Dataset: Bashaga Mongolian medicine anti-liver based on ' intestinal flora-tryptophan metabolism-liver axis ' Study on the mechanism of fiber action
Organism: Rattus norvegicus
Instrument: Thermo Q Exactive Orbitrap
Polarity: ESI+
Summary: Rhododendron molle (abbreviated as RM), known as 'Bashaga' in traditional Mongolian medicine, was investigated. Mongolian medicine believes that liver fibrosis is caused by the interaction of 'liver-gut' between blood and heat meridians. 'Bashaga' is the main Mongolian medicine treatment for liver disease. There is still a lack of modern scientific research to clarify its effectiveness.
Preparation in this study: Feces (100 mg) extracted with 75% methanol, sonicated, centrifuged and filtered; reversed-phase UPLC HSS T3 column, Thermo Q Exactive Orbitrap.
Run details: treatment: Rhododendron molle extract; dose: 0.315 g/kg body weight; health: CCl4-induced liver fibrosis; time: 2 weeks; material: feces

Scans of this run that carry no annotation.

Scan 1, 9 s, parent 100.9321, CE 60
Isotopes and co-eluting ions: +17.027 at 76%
55.055:100 59.931:46 89.003:34 98.008:28 59.050:24 58.066:18 83.050:16 99.006:7 72.938:6 90.948:5

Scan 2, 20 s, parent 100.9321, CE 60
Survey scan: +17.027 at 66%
55.055:100 59.931:37 59.050:35 83.050:28 89.002:21 58.066:14 98.008:14 72.938:6 55.019:6 56.966:5

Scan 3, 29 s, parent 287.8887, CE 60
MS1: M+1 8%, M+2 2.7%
92.305:100 72.938:72 226.894:70 220.295:59 145.357:49 64.155:49 65.537:43

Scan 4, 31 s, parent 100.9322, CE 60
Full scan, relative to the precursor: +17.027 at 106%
55.055:100 59.931:68 98.008:43 89.003:40 59.050:36 83.050:30 99.006:13 58.066:11 76.934:6 55.019:5

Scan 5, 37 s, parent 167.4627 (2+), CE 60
116.966:100 72.938:61 90.904:52 55.935:44 80.946:30 122.965:24 142.982:14 149.940:13 131.974:12 113.964:11

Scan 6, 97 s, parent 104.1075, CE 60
58.066:100 104.107:31 60.082:14 59.069:2 87.045:1 86.993:1 56.966:1

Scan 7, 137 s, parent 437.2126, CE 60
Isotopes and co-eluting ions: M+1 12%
110.060:100 58.066:80 82.066:79 67.055:70 214.107:70 232.118:57 293.776:46 293.189:44 70.066:43 117.088:43

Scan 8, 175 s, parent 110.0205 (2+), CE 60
87.005:100 113.964:72 131.974:30 96.010:22 72.938:20 90.948:10 97.010:8 88.005:6 98.513:6 115.964:6

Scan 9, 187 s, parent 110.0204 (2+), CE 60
87.005:100 113.964:58 131.974:26 96.010:23 72.938:12 98.512:7 90.948:7 87.506:5 77.999:3 97.010:3

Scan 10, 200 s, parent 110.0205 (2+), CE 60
87.005:100 113.964:82 131.974:32 72.938:23 96.010:23 90.948:11 87.506:7 98.512:7 77.999:4 55.935:3

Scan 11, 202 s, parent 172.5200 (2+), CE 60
148.977:100 71.930:95 72.938:77 125.961:66 107.951:58 89.940:51 90.904:40 130.967:36 162.055:23 90.948:23

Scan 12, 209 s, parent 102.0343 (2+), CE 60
56.966:100 67.511:29 58.066:26 76.516:20 88.024:18 79.019:17 61.040:13 57.071:7 58.506:6 74.061:5

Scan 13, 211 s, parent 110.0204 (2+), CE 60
87.005:100 113.964:80 131.974:31 96.010:26 72.938:22 90.948:10 98.513:7 87.506:5 77.999:4 75.497:3

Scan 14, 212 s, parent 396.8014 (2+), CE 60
114.092:100 96.081:24 69.071:17 79.055:13 113.108:8 209.165:6 115.095:5 97.065:3 228.160:2 227.176:2

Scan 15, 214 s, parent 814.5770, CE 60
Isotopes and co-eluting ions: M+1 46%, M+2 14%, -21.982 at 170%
814.576:100 90.509:5 92.306:4 70.066:1 92.301:1

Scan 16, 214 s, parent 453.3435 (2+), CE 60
114.092:100 96.081:28 69.071:19 79.055:14 209.165:8 113.108:8 115.095:4 97.065:3 228.159:3 227.175:2

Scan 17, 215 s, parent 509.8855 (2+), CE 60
114.092:100 96.081:30 79.055:14 209.165:10 113.108:9 228.159:6 115.095:4 341.243:4 322.248:4 97.065:3

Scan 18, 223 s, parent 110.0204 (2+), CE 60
87.005:100 113.964:73 131.974:30 96.010:24 72.938:19 90.948:10 98.513:7 87.506:5 77.999:4 88.005:3

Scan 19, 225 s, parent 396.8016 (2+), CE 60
114.092:100 70.066:49 79.055:23 96.081:22 88.076:21 69.071:20 67.055:18 81.071:15 91.055:14 379.295:11

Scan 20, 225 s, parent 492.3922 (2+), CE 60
438.360:100 112.076:90 84.081:89 438.862:80 105.070:79 394.310:68 91.055:67 112.112:62 79.055:58 81.071:54

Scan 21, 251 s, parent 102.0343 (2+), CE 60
56.966:100 58.066:34 67.511:29 76.516:23 79.019:23 88.024:18 61.040:11 60.045:9 74.097:5 58.505:4

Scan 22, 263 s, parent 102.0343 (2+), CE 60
56.966:100 58.066:37 67.511:26 88.024:25 76.516:25 79.018:15 61.040:10 60.045:10 74.097:6 58.505:4

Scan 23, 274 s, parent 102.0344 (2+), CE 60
56.966:100 58.066:41 67.511:27 76.516:23 79.019:21 88.024:19 61.040:14 60.045:11 74.097:6 58.506:5

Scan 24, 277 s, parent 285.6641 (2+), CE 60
56.966:100 224.125:41 81.071:26 79.055:26 67.055:23 55.055:22 95.086:20 233.130:19 105.071:19 91.055:17

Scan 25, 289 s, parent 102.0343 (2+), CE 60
56.966:100 58.066:40 67.511:26 76.516:20 88.024:18 79.018:18 61.040:12 60.045:9 74.097:5 58.505:5

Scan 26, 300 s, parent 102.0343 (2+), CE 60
56.966:100 58.066:47 67.511:26 76.516:22 88.024:22 79.019:18 61.040:14 60.045:9 74.097:7 58.505:5

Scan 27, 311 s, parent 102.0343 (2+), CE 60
56.966:100 58.066:45 67.511:25 88.024:22 76.516:21 79.019:16 61.040:9 60.045:7 74.097:7 58.505:5

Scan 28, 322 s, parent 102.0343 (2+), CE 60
56.966:100 58.066:52 67.511:28 76.516:25 79.019:23 88.024:21 60.045:15 61.040:12 74.097:7 58.505:5

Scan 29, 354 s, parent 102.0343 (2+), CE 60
56.966:100 58.066:57 67.511:31 76.516:25 79.019:20 88.024:20 61.040:14 60.045:12 74.097:8 58.505:6

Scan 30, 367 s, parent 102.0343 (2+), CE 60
56.966:100 58.066:65 67.511:29 76.516:20 88.024:19 79.019:18 61.040:18 60.045:17 74.097:10 58.505:7
